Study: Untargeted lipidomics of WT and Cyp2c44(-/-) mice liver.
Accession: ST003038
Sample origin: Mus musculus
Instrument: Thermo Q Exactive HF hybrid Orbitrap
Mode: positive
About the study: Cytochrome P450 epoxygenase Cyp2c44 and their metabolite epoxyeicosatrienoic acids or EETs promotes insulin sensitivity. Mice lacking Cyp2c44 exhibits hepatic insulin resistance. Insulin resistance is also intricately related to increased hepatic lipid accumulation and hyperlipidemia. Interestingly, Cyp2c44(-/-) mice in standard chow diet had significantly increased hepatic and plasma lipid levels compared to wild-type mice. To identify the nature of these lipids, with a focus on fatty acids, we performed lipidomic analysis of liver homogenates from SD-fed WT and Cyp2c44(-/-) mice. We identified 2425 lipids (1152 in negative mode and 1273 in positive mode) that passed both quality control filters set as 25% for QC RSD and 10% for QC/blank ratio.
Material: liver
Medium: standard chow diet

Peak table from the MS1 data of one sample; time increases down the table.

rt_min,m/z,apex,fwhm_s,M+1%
6.50,716.4127,1.4e6,4,-
6.50,302.3054,1.3e6,7,-
6.50,794.4976,1.3e6,4,-
6.50,888.5631,1.2e6,7,-
6.50,542.4408,1.1e6,8,-
6.50,714.4701,1.1e6,5,-
6.51,812.5088,8.0e6,4,46
6.51,828.5033,7.9e6,3,47
6.51,648.4247,6.8e6,4,33
6.51,856.5716,6.3e6,7,51
6.51,369.2402,6.2e6,5,20
6.51,748.5132,6.0e6,4,42
6.51,934.5309,5.3e6,4,50
6.51,683.5451,5.3e6,4,56
6.51,804.5404,4.9e6,7,43
6.51,370.2776,3.9e6,4,29
6.51,654.3333,3.9e6,3,-
6.51,632.3941,3.7e6,3,-
6.51,554.4780,3.6e6,7,26
6.51,497.3422,3.5e6,7,-
6.51,862.5528,3.4e6,7,51
6.51,334.1862,3.3e6,57,-
6.51,686.4404,3.3e6,4,-
6.51,608.3575,3.3e6,5,34
6.51,524.4670,3.1e6,5,-
6.51,514.4454,3.0e6,7,39
6.51,806.5553,2.9e6,7,48
6.51,836.5453,2.9e6,7,57
6.51,790.5603,2.9e6,7,54
6.51,930.5711,2.9e6,7,58
6.51,572.4882,2.9e6,7,36
6.51,285.2214,2.8e6,6,-
6.51,836.4983,2.4e6,4,-
6.51,500.4298,2.3e6,7,-
6.51,758.5729,2.2e6,7,-
6.51,540.4615,2.2e6,7,-
6.51,515.3517,2.1e6,3,-
6.51,672.4225,2.1e6,5,-
6.51,570.4743,2.1e6,7,40
6.51,458.4204,2.1e6,4,-
6.51,584.4886,2.0e6,7,-
6.51,786.5304,1.9e6,4,-
6.51,472.3638,1.9e6,4,-
6.51,436.2540,1.8e6,7,-
6.51,349.2737,1.8e6,7,-
6.51,938.5639,1.7e6,6,53
6.51,433.3310,1.7e6,7,-
6.51,556.4584,1.6e6,7,-
6.51,526.4473,1.5e6,6,-
6.51,698.5221,1.5e6,7,-
6.51,628.5165,1.5e6,7,-
6.51,522.3536,1.4e6,7,-
6.51,478.3536,1.4e6,7,-
6.51,365.3416,1.4e6,7,-
6.51,512.4299,1.3e6,7,-
6.51,418.2438,1.3e6,7,-
6.51,396.3828,1.3e6,4,-
6.51,760.5873,1.3e6,5,-
6.51,408.2233,1.3e6,7,-
6.51,670.4077,1.3e6,4,-
6.51,496.4353,1.3e6,6,-
6.51,614.4993,1.2e6,7,-
6.51,622.3740,1.2e6,9,-
6.51,558.4735,1.2e6,8,-
6.51,437.3980,1.2e6,9,-
6.51,772.5143,1.2e6,6,-
6.51,400.3781,1.2e6,7,-
6.51,451.3776,1.2e6,6,-
6.51,492.2800,1.2e6,7,-
6.51,929.5601,1.2e6,9,-
6.51,439.3779,1.1e6,6,-
6.51,610.5069,1.1e6,8,-
6.51,488.4315,1.1e6,6,-
6.51,381.3357,1.1e6,8,-
6.51,912.5641,1.1e6,7,-
6.51,449.3985,1.1e6,27,-
6.51,414.3582,1.1e6,10,-
6.51,446.3480,1.1e6,5,-
6.51,596.4886,1.1e6,6,-
6.51,537.4505,1.0e6,5,-
6.53,846.5516,8.5e6,9,49
6.53,838.5611,5.3e6,7,51
6.53,848.5658,5.3e6,7,45
6.53,534.3341,5.2e6,3,-
6.53,853.5440,5.1e6,8,-
6.53,962.5609,4.8e6,7,56
6.53,496.3574,4.3e6,3,-
6.53,463.3035,4.2e6,8,-
6.53,481.4256,4.0e6,4,37
6.53,829.5444,3.6e6,7,-
6.53,815.5647,2.8e6,7,41
6.53,419.3497,2.6e6,6,-
6.53,479.4100,2.6e6,8,-
6.53,384.3836,2.5e6,5,-
6.53,466.3527,2.5e6,2,-
6.53,868.5346,2.4e6,14,-
6.53,437.2876,2.4e6,4,-
6.53,752.4881,2.2e6,3,-
6.53,468.4034,2.0e6,7,-
6.53,486.4137,1.9e6,7,-
6.53,894.5456,1.9e6,7,-
6.53,461.3618,1.9e6,13,-
6.53,598.5053,1.9e6,7,-
6.53,537.3340,1.7e6,3,-
6.53,864.5641,1.7e6,7,-
6.53,822.5885,1.6e6,5,-
6.53,463.3762,1.5e6,3,-
6.53,481.3130,1.5e6,7,-
6.53,300.2897,1.4e6,7,-
6.53,529.4227,1.3e6,6,-
6.53,626.4999,1.3e6,7,-
6.53,586.4695,1.3e6,7,-
6.53,465.3928,1.3e6,7,-
6.53,826.5265,1.2e6,7,-
6.53,495.3291,1.2e6,4,-
6.53,325.1262,1.1e6,6,-
6.53,575.4293,1.1e6,7,-
6.53,592.3939,1.1e6,5,-
6.53,493.3866,1.1e6,5,-
6.53,517.3857,1.1e6,5,-
6.54,455.3134,1.0e7,3,29
6.54,560.3692,9.7e6,3,34
6.54,503.4072,7.2e6,5,31
6.54,397.1835,2.8e6,5,-
6.54,353.1575,2.7e6,6,-
6.54,339.1418,2.3e6,5,-
6.54,447.3085,2.1e6,3,-
6.54,455.2251,2.0e6,6,-
6.54,385.1837,1.9e6,5,-
6.54,477.3189,1.9e6,4,-
6.54,386.3261,1.9e6,2,-
6.54,381.1887,1.9e6,12,-
6.54,559.4340,1.8e6,7,-
6.54,411.1991,1.8e6,8,-
6.54,519.4017,1.8e6,10,-
6.54,399.1996,1.8e6,11,-
6.54,369.1522,1.7e6,5,-
6.54,413.1782,1.7e6,5,-
6.54,577.4447,1.6e6,10,-
6.54,441.2099,1.6e6,7,-
6.54,355.1733,1.5e6,5,-
6.54,383.1681,1.5e6,5,-
6.54,425.2145,1.5e6,5,-
6.54,439.2301,1.4e6,9,-
6.54,547.4337,1.4e6,9,-
6.54,505.3871,1.4e6,8,-
6.54,367.1731,1.3e6,13,-
6.54,297.1313,1.3e6,3,-
6.54,505.4253,1.3e6,5,-
6.54,309.1312,1.3e6,10,-
6.54,589.4454,1.2e6,7,-
6.54,427.1941,1.2e6,3,-
6.54,561.4504,1.2e6,5,-
6.54,443.2256,1.2e6,11,-
6.54,415.1942,1.2e6,4,-
6.54,501.3915,1.2e6,5,-
6.54,369.1891,1.2e6,3,-
6.54,311.1106,1.1e6,2,-
6.54,499.2505,1.1e6,9,-
6.54,633.4719,1.1e6,4,-
6.54,323.1470,1.1e6,3,-
6.54,409.1836,1.0e6,10,-
6.54,453.2085,1.0e6,5,-
6.54,457.2412,1.0e6,14,-
6.55,433.2860,3.9e6,3,-
6.55,369.2980,2.9e6,3,-
6.55,341.1575,2.7e6,5,-
6.55,295.1156,2.3e6,6,-
6.55,591.3867,1.7e6,5,-
6.55,427.3032,1.4e6,8,-
6.57,508.3758,5.2e6,6,33
6.57,456.3322,5.0e6,3,-
6.57,439.3053,4.2e6,3,-
6.57,477.2617,3.7e6,3,32
6.57,217.0183,2.6e6,8,-
6.57,411.3107,2.6e6,5,-
6.57,356.3161,1.0e6,3,-
6.58,395.2561,5.6e6,5,24
6.58,735.5761,5.3e6,5,46
6.58,358.3318,3.3e6,12,24
6.60,480.3818,7.5e6,5,30
6.60,392.2773,4.4e6,4,-
6.60,387.3219,4.3e6,4,-
6.60,408.3086,2.8e6,5,-
6.60,228.1962,2.6e6,5,-
6.60,489.3917,1.5e6,13,-
6.60,684.4262,1.4e6,5,36
6.60,634.4281,1.1e6,6,-
6.60,451.4150,1.1e6,6,-
6.62,484.4359,2.9e6,7,30
6.62,689.4607,2.1e6,5,-
6.62,288.1807,1.3e6,42,-
6.63,490.3082,1.0e7,4,-
6.63,473.2818,9.2e6,4,-
6.63,664.4573,2.6e6,6,40
6.63,776.5098,1.9e6,6,46
6.63,340.3942,1.2e6,6,-
6.65,828.5405,7.3e6,8,50
6.65,404.3147,2.7e6,5,-
6.65,465.3191,1.5e6,7,-
